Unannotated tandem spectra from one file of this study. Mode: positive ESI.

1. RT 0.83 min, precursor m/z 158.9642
[
> (46.9874,5)
> (90.9767,100)
]

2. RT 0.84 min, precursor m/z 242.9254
[
> (90.9764,21)
> (106.9505,100)
> (202.0667,7)
]

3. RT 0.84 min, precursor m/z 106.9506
[
> (65.0184,100)
]

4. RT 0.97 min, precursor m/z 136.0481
[
> (70.0655,6)
> (73.0513,18)
> (89.0691,6)
> (136.0488,100)
]

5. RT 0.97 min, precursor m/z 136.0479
[
> (70.0655,6)
> (73.0513,18)
> (89.0691,6)
> (136.0488,100)
]

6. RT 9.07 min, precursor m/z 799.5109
[
> (57.0340,3)
> (285.1902,2)
> (411.2504,100)
> (476.3101,2)
> (503.1771,2)
> (548.8310,3)
> (782.3943,2)
> (799.5103,33)
]

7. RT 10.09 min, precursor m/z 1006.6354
[
> (104.1071,11)
> (184.0732,6)
> (478.3287,4)
> (496.3396,100)
]

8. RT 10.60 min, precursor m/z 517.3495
[
> (45.0377,100)
> (57.0738,27)
> (71.0889,52)
> (73.0312,12)
> (85.1031,18)
> (87.0463,20)
> (89.0621,94)
> (133.0849,50)
> (177.1073,24)
> (247.1956,14)
]

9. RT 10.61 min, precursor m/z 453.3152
[
> (43.0169,1)
> (43.0539,1)
> (58.0721,1)
> (115.0362,3)
> (130.1294,1)
> (361.2683,1)
> (453.3191,100)
]

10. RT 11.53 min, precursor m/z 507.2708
[
> (73.0647,1)
> (507.2724,100)
]

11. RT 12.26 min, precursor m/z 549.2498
[
> (102.0678,3)
> (117.0894,2)
> (175.1359,2)
> (237.0983,2)
> (237.1872,2)
> (250.2534,2)
> (490.2363,3)
> (521.2567,4)
> (540.8935,1)
> (549.2490,100)
]

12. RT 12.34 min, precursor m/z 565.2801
[
> (59.0484,2)
> (111.1174,2)
> (121.1001,2)
> (188.1081,2)
> (506.2650,1)
> (507.2389,4)
> (533.2584,3)
> (535.2335,2)
> (537.2895,2)
> (565.2813,100)
]
